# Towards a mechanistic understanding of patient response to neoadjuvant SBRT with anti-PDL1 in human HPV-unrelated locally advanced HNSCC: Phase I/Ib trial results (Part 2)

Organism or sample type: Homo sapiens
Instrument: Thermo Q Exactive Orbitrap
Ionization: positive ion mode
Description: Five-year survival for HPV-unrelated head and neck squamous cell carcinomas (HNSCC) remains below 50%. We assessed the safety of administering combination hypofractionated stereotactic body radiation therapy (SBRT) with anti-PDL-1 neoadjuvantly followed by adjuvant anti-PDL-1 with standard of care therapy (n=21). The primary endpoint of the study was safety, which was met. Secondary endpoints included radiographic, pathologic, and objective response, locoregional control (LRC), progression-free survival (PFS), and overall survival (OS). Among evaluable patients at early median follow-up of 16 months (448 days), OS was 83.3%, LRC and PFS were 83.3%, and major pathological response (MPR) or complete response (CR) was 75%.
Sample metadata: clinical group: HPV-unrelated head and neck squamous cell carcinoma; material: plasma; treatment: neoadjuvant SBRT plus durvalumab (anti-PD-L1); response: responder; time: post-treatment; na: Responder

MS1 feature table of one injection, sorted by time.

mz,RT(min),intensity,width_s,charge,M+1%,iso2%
121.971,0.16,2.2e4,3,-,-,-
134.081,0.16,2.1e4,4,-,-,-
101.011,0.17,3.7e4,5,-,-,-
292.887,0.17,3.1e4,7,-,-,-
137.096,0.17,2.7e4,14,-,-,-
161.003,0.17,2.6e4,23,-,-,-
241.216,0.17,2.6e4,10,-,-,-
326.936,0.17,2.4e4,16,-,-,-
153.139,0.17,2.0e4,3,-,-,-
167.963,0.18,2.2e4,12,-,-,-
72.937,0.18,2.0e4,9,-,-,-
94.545,0.18,2.4e4,7,-,-,-
202.012,0.18,2.4e4,10,-,-,-
227.200,0.19,2.7e4,29,-,-,-
180.950,0.19,2.7e4,6,-,-,-
94.065,0.19,2.4e4,26,-,-,-
278.897,0.19,2.3e4,5,-,-,-
129.052,0.20,2.5e4,20,-,-,-
122.096,0.20,2.4e4,5,-,-,-
213.185,0.20,2.2e4,4,-,-,-
142.961,0.20,2.2e4,9,-,-,-
235.169,0.20,2.1e4,8,-,-,-
213.023,0.20,2.1e4,7,-,-,-
97.065,0.20,2.4e4,21,-,-,-
208.029,0.20,2.2e4,6,-,-,-
97.969,0.21,2.4e4,11,-,-,-
85.028,0.23,2.1e4,3,-,-,-
101.011,0.25,3.6e4,10,-,-,-
253.070,0.25,2.7e4,6,-,-,-
98.955,0.25,3.0e4,24,-,-,-
69.994,0.25,1.6e4,3,-,-,-
198.978,0.26,2.3e4,2,-,-,-
161.128,0.26,2.2e4,5,-,-,-
91.050,0.26,2.2e4,5,-,-,-
126.128,0.26,2.1e4,6,-,-,-
176.927,0.26,2.0e4,3,-,-,-
160.097,0.26,2.0e4,2,-,-,-
200.991,0.26,1.8e4,4,-,-,-
153.949,0.26,2.5e4,5,-,-,-
174.112,0.26,2.0e4,5,-,-,-
342.015,0.26,1.8e4,4,-,-,-
83.536,0.26,1.7e4,3,-,-,-
113.107,0.27,2.2e4,4,-,-,-
99.014,0.28,6.4e4,6,-,-,-
202.012,0.29,2.0e4,4,-,-,-
96.515,0.30,2.7e4,12,-,-,-
133.927,0.30,2.0e4,3,-,-,-
110.522,0.31,6.4e4,3,-,-,-
269.902,0.31,1.8e4,3,-,-,-
156.997,0.31,2.4e4,6,-,-,-
129.055,0.31,2.1e4,2,-,-,-
171.138,0.32,2.5e4,26,-,-,-
84.960,0.32,2.1e4,8,-,-,-
208.029,0.32,2.0e4,4,-,-,-
180.950,0.33,1.9e4,5,-,-,-
159.965,0.33,1.8e4,2,-,-,-
119.014,0.33,2.0e4,3,-,-,-
125.060,0.34,2.4e4,17,-,-,-
241.216,0.34,2.6e4,18,-,-,-
202.974,0.34,2.4e4,6,-,-,-
134.081,0.34,2.3e4,5,-,-,-
75.935,0.34,2.0e4,5,-,-,-
72.937,0.34,1.9e4,2,-,-,-
213.024,0.34,1.9e4,6,-,-,-
237.221,0.34,1.7e4,3,-,-,-
325.220,0.35,2.9e4,19,-,-,-
187.931,0.35,2.8e4,6,-,-,-
183.033,0.35,2.6e4,10,-,-,-
217.954,0.35,2.5e4,4,-,-,-
195.138,0.35,2.4e4,11,-,-,-
135.925,0.35,2.4e4,7,-,-,-
99.092,0.35,2.3e4,9,-,-,-
200.991,0.35,2.2e4,4,-,-,-
116.082,0.35,1.9e4,4,-,-,-
197.153,0.35,1.8e4,4,-,-,-
181.122,0.36,2.5e4,19,-,-,-
121.966,0.36,2.5e4,5,-,-,-
235.169,0.36,2.9e4,13,-,-,-
356.010,0.36,2.3e4,4,-,-,-
123.117,0.36,2.2e4,24,-,-,-
177.956,0.36,2.1e4,3,-,-,-
135.102,0.36,2.1e4,3,-,-,-
139.039,0.36,2.0e4,4,-,-,-
271.226,0.36,1.8e4,7,-,-,-
133.097,0.38,3.0e4,16,-,-,-
117.980,0.38,2.9e4,15,-,-,-
236.956,0.38,2.7e4,7,-,-,-
174.112,0.38,2.6e4,12,-,-,-
234.133,0.38,2.4e4,4,-,-,-
101.011,0.38,3.3e4,5,-,-,-
195.088,0.38,2.7e4,16,-,-,-
206.988,0.38,2.3e4,4,-,-,-
145.960,0.39,2.1e4,2,-,-,-
179.093,0.40,3.6e4,21,-,-,-
138.480,0.40,3.4e4,13,-,-,-
151.937,0.40,2.5e4,6,-,-,-
159.006,0.40,2.3e4,10,-,-,-
83.037,0.40,2.2e4,4,-,-,-
117.965,0.40,2.1e4,3,-,-,-
115.039,0.40,2.1e4,6,-,-,-
99.014,0.41,6.2e4,6,-,-,-
132.066,0.41,2.8e4,13,-,-,-
135.117,0.41,2.0e4,3,-,-,-
211.044,0.42,2.2e4,4,-,-,-
88.023,0.43,2.5e4,20,-,-,-
159.084,0.43,2.4e4,26,-,-,-
156.997,0.43,2.4e4,3,-,-,-
70.492,0.43,2.9e4,28,-,-,-
102.508,0.43,2.3e4,7,-,-,-
97.969,0.43,2.3e4,7,-,-,-
278.897,0.44,3.1e4,9,-,-,-
116.524,0.44,3.1e4,10,-,-,-
126.055,0.44,2.7e4,12,-,-,-
173.117,0.44,2.6e4,16,-,-,-
129.053,0.44,2.6e4,10,-,-,-
69.070,0.44,2.4e4,7,-,-,-
112.076,0.44,2.4e4,24,-,-,-
236.956,0.44,2.3e4,2,-,-,-
126.091,0.44,2.4e4,4,-,-,-
130.123,0.45,3.1e4,9,-,-,-
145.960,0.45,2.9e4,6,-,-,-
217.954,0.45,2.4e4,8,-,-,-
183.033,0.45,2.3e4,9,-,-,-
137.079,0.45,2.1e4,6,-,-,-
181.993,0.45,2.1e4,3,-,-,-
107.019,0.45,2.1e4,5,-,-,-
156.102,0.45,2.0e4,3,-,-,-
110.060,0.45,2.0e4,6,-,-,-
146.081,0.46,3.5e4,19,-,-,-
233.138,0.46,3.1e4,15,-,-,-
75.935,0.46,3.1e4,3,-,-,-
152.036,0.46,2.8e4,21,-,-,-
297.861,0.46,2.8e4,9,-,-,-
110.009,0.46,2.8e4,7,-,-,-
356.009,0.46,2.7e4,3,-,-,-
122.096,0.46,2.6e4,10,-,-,-
290.887,0.46,2.5e4,15,-,-,-
195.962,0.46,2.4e4,3,-,-,-
102.536,0.46,2.4e4,9,-,-,-
157.974,0.46,2.3e4,18,-,-,-
134.081,0.46,2.2e4,3,-,-,-
161.128,0.46,2.1e4,6,-,-,-
269.902,0.46,2.1e4,3,-,-,-
342.015,0.46,2.1e4,3,-,-,-
285.909,0.46,1.9e4,4,-,-,-
137.096,0.46,2.0e4,8,-,-,-
101.011,0.47,3.5e4,4,-,-,-
326.937,0.47,2.5e4,9,-,-,-
131.534,0.48,4.6e5,11,-,-,-
132.531,0.48,1.8e5,9,-,-,-
83.536,0.48,2.3e4,3,-,-,-
99.014,0.49,6.2e4,2,-,-,-
292.887,0.49,2.5e4,2,-,-,-
187.931,0.49,2.4e4,5,-,-,-
114.066,0.49,2.4e4,12,-,-,-
152.071,0.50,2.6e4,5,-,-,-
305.017,0.50,2.2e4,9,-,-,-
202.974,0.51,2.6e4,7,-,-,-
207.985,0.51,2.2e4,3,-,-,-
126.091,0.52,2.5e4,4,-,-,-
165.091,0.52,2.3e4,5,-,-,-
112.076,0.52,2.5e4,4,-,-,-
96.515,0.53,2.4e4,3,-,-,-
242.042,0.53,1.7e4,4,-,-,-
99.014,0.54,6.6e4,4,-,-,-
157.086,0.54,3.2e4,3,-,-,-
123.080,0.54,2.8e4,7,-,-,-
234.133,0.54,2.0e4,7,-,-,-
101.012,0.55,3.4e4,3,-,-,-
290.887,0.55,3.2e4,3,-,-,-
135.102,0.55,3.1e4,7,-,-,-
121.966,0.55,2.8e4,3,-,-,-
116.082,0.55,2.5e4,4,-,-,-
72.937,0.55,2.3e4,7,-,-,-
110.522,0.56,9.2e4,5,-,-,-
153.948,0.56,3.3e5,2,-,-,-
167.963,0.56,2.5e5,1,-,-,-
180.950,0.56,2.3e5,2,-,-,-
182.947,0.56,2.1e5,1,-,-,-
169.960,0.56,1.4e5,2,-,-,-
171.959,0.56,1.4e5,2,-,-,-
105.963,0.56,1.2e5,1,-,-,-
121.958,0.56,1.1e5,1,-,-,-
271.916,0.57,4.1e5,2,-,-,-
74.032,0.57,3.4e5,1,-,-,-
279.910,0.57,3.1e5,2,-,-,-
136.062,0.57,1.8e5,2,-,-,-
312.942,0.57,1.7e5,2,-,-,-
198.011,0.57,1.6e5,2,-,-,-
314.943,0.57,1.3e5,3,-,-,-
304.959,0.57,1.3e5,1,-,-,-
109.022,0.57,9.6e4,2,-,-,-
184.003,0.57,2.4e5,3,-,-,-
292.925,0.57,1.0e5,3,-,-,-
410.951,0.58,3.3e5,3,-,-,-
274.914,0.58,3.2e5,3,-,-,-
499.882,0.58,3.1e5,3,-,-,-
218.984,0.58,2.3e5,3,-,-,-
251.929,0.58,2.1e5,3,-,-,-
158.012,0.58,1.8e5,3,-,-,-
115.957,0.58,1.7e5,3,-,-,-
263.946,0.58,1.7e5,2,-,-,-
170.041,0.58,1.6e5,2,-,-,-
483.904,0.58,1.6e5,2,-,-,-
302.003,0.58,1.6e5,2,-,-,-
144.992,0.58,1.5e5,2,-,-,-
235.952,0.58,1.4e5,2,-,-,-
387.935,0.58,1.3e5,2,-,-,-
371.957,0.58,1.3e5,2,-,-,-
231.971,0.58,1.2e5,2,-,-,-
325.019,0.58,1.2e5,2,-,-,-
147.031,0.58,1.1e5,1,-,-,-
305.912,0.58,9.9e4,2,-,-,-
260.977,0.58,9.5e4,2,-,-,-
231.935,0.58,9.2e4,2,-,-,-
98.523,0.58,8.1e4,2,-,-,-
283.026,0.58,7.4e4,1,-,-,-
170.066,0.58,3.3e5,3,-,-,-
159.017,0.58,3.1e5,2,-,-,-
229.937,0.58,3.1e5,3,-,-,-
272.961,0.58,2.8e5,3,-,-,-
111.549,0.58,2.0e5,4,-,-,-
394.973,0.58,2.0e5,2,-,-,-
572.835,0.58,1.5e5,2,-,-,-
309.974,0.58,1.4e5,1,-,-,-
68.982,0.58,1.3e5,2,-,-,-
142.035,0.58,1.3e5,2,-,-,-
244.946,0.58,1.3e5,3,-,-,-
105.021,0.58,1.3e5,3,-,-,-
244.085,0.58,1.2e5,3,-,-,-
414.883,0.58,1.1e5,2,-,-,-
448.826,0.58,1.1e5,1,-,-,-
235.962,0.58,1.0e5,1,-,-,-
297.955,0.58,9.3e4,2,-,-,-
145.017,0.58,8.8e4,2,-,-,-
254.986,0.59,2.8e5,3,-,-,-
117.990,0.59,2.3e5,3,-,-,-
325.951,0.59,2.3e5,3,-,-,-
89.545,0.59,1.7e5,3,-,-,-
161.014,0.59,1.3e5,2,-,-,-
134.991,0.59,1.3e5,3,-,-,-
455.910,0.59,1.2e5,2,-,-,-
120.032,0.59,1.1e5,2,-,-,-
65.011,0.59,1.0e5,1,-,-,-
165.067,0.59,4.6e5,3,-,-,-
315.941,0.59,3.9e5,3,-,-,-
165.051,0.59,3.9e5,3,-,-,-
84.038,0.59,3.4e5,3,-,-,-
346.908,0.59,3.0e5,3,-,-,-
138.511,0.59,3.0e5,2,-,-,-
105.003,0.59,3.0e5,3,-,-,-
247.948,0.59,3.0e5,3,-,-,-
184.030,0.59,2.8e5,3,-,-,-
442.877,0.59,2.8e5,2,-,-,-
279.924,0.59,2.4e5,3,-,-,-
101.053,0.59,2.3e5,3,-,-,-
104.532,0.59,2.2e5,4,-,-,-
263.925,0.59,2.1e5,3,-,-,-
260.924,0.59,2.0e5,3,-,-,-
299.962,0.59,1.9e5,3,-,-,-
243.959,0.59,1.8e5,2,-,-,-
439.931,0.59,1.6e5,1,-,-,-
197.041,0.59,1.3e5,2,-,-,-
249.945,0.59,1.2e5,2,-,-,-
222.899,0.59,1.2e5,2,-,-,-
372.924,0.59,1.1e5,2,-,-,-
218.910,0.59,1.1e5,2,-,-,-
400.922,0.59,1.0e5,2,-,-,-
148.027,0.59,9.9e4,2,-,-,-
236.921,0.59,9.9e4,2,-,-,-
117.022,0.59,9.9e4,2,-,-,-
213.018,0.60,4.8e5,2,-,-,-
147.516,0.60,4.7e5,3,-,-,-
259.937,0.60,4.6e5,3,-,-,-
74.033,0.60,4.6e5,2,-,-,-
147.990,0.60,4.1e5,3,-,-,-
109.042,0.60,4.1e5,3,-,-,-
344.875,0.60,3.8e5,3,-,-,-
181.028,0.60,3.4e5,3,-,-,-
140.002,0.60,3.3e5,3,-,-,-
328.897,0.60,3.2e5,3,-,-,-
186.044,0.60,3.1e5,3,-,-,-
474.833,0.60,3.0e5,3,-,-,-
156.014,0.60,2.9e5,3,-,-,-
299.971,0.60,2.9e5,3,-,-,-
362.886,0.60,2.9e5,3,-,-,-
72.009,0.60,2.6e5,3,-,-,-
426.928,0.60,2.5e5,3,-,-,-
300.963,0.60,2.4e5,3,-,-,-
186.019,0.60,2.4e5,3,-,-,-
216.018,0.60,2.2e5,3,-,-,-
375.873,0.60,2.2e5,2,-,-,-
111.537,0.60,2.2e5,4,-,-,-
159.024,0.60,2.1e5,2,-,-,-
515.859,0.60,2.0e5,2,-,-,-
333.447,0.60,1.7e5,2,-,-,-
126.983,0.60,1.6e5,3,-,-,-
312.934,0.60,1.5e5,2,-,-,-
115.028,0.60,1.4e5,3,-,-,-
127.003,0.60,1.4e5,2,-,-,-
284.986,0.60,1.4e5,2,-,-,-
203.059,0.60,1.4e5,3,-,-,-
139.527,0.60,1.3e5,2,-,-,-
211.039,0.60,1.3e5,3,-,-,-
211.478,0.60,1.2e5,1,-,-,-
106.023,0.60,1.1e5,2,-,-,-
70.514,0.60,4.8e5,3,-,-,-
284.938,0.60,4.7e5,1,-,-,-
396.885,0.60,4.7e5,2,-,-,-
97.534,0.60,4.5e5,3,-,-,-
168.010,0.60,4.3e5,3,-,-,-
231.065,0.60,3.5e5,2,-,-,-
143.011,0.60,3.4e5,3,-,-,-
81.014,0.60,3.1e5,3,-,-,-
104.523,0.60,3.0e5,4,-,-,-
437.911,0.60,2.8e5,1,-,-,-
157.028,0.60,2.2e5,3,-,-,-
341.436,0.60,1.9e5,2,-,-,-
80.988,0.60,1.9e5,2,-,-,-
158.049,0.60,1.7e5,3,-,-,-
146.499,0.60,1.6e5,2,-,-,-
91.528,0.60,1.6e5,3,-,-,-
175.003,0.60,1.5e5,3,-,-,-
124.544,0.60,1.4e5,2,-,-,-
588.813,0.60,1.4e5,3,-,-,-
92.024,0.60,1.3e5,3,-,-,-
320.923,0.60,1.2e5,2,-,-,-
269.959,0.60,1.1e5,3,-,-,-
412.862,0.61,4.5e5,1,-,-,-
532.860,0.61,4.4e5,1,-,-,-
616.825,0.61,4.2e5,1,-,-,-
253.047,0.61,2.7e5,1,-,-,-
278.893,0.61,2.6e5,3,-,-,-
93.015,0.61,2.6e5,3,-,-,-
300.915,0.61,2.5e5,1,-,-,-
115.087,0.61,2.1e5,3,-,-,-
386.924,0.61,1.5e5,1,-,-,-
74.975,0.61,1.1e5,2,-,-,-
93.024,0.61,1.1e5,3,-,-,-
80.016,0.61,9.8e4,2,-,-,-
88.528,0.61,8.7e4,3,-,-,-
674.851,0.61,3.9e5,2,-,-,-
826.804,0.61,3.7e5,1,-,-,-
742.839,0.61,3.2e5,1,-,-,-
177.996,0.61,2.4e5,2,-,-,-
101.528,0.61,2.2e5,4,-,-,-
389.022,0.61,2.1e5,2,-,-,-
182.902,0.61,1.9e5,3,-,-,-
113.035,0.61,1.9e5,4,-,-,-
375.941,0.61,1.4e5,1,-,-,-
878.814,0.61,1.3e5,1,-,-,-
457.009,0.61,1.2e5,1,-,-,-
92.541,0.61,1.1e5,3,-,-,-
302.144,0.61,1.0e5,3,-,-,-
261.961,0.62,3.8e5,2,-,-,-
139.497,0.62,2.9e5,2,-,-,-
118.984,0.62,2.4e5,2,-,-,-
292.914,0.62,2.2e5,2,-,-,-
894.791,0.62,2.2e5,1,-,-,-
810.826,0.62,1.9e5,1,-,-,-
224.927,0.62,1.9e5,2,-,-,-
440.870,0.62,1.7e5,2,-,-,-
360.902,0.62,8.3e4,1,-,-,-
130.492,0.63,4.8e5,3,-,-,-
748.856,0.63,4.1e5,1,-,-,-
304.895,0.63,4.1e5,2,-,-,-
801.835,0.63,3.7e5,1,-,-,-
968.795,0.63,2.7e5,2,-,-,-
884.831,0.63,2.4e5,1,-,-,-
816.843,0.63,2.1e5,1,-,-,-
146.165,0.63,2.0e5,1,-,-,-
154.907,0.63,1.9e5,2,-,-,-
563.880,0.63,1.9e5,1,-,-,-
725.859,0.63,1.4e5,1,-,-,-
508.857,0.63,1.2e5,2,-,-,-
239.089,0.63,1.2e5,4,-,-,-
117.138,0.63,1.2e5,2,-,-,-
223.929,0.63,9.2e4,2,-,-,-
597.873,0.63,4.3e5,2,-,-,-
259.064,0.63,3.6e5,2,-,-,-
245.048,0.63,1.8e5,2,-,-,-
516.997,0.63,1.7e5,1,-,-,-
657.872,0.63,1.7e5,1,-,-,-
666.987,0.63,1.5e5,1,-,-,-
744.843,0.64,4.6e5,1,-,-,-
313.035,0.64,4.5e5,2,-,-,-
718.836,0.64,4.3e5,1,-,-,-
737.358,0.64,4.1e5,1,-,-,-
786.824,0.64,4.1e5,1,-,-,-
676.856,0.64,4.1e5,1,-,-,-
778.837,0.64,3.9e5,1,-,-,-
771.351,0.64,3.7e5,1,-,-,-
854.812,0.64,3.7e5,1,-,-,-
463.026,0.64,3.6e5,2,-,-,-
161.128,0.64,3.6e5,2,-,-,-
395.039,0.64,3.5e5,2,-,-,-
531.013,0.64,3.2e5,2,-,-,-
635.377,0.64,3.1e5,1,-,-,-
105.042,0.64,2.8e5,3,-,-,-
173.078,0.64,2.3e5,4,-,-,-
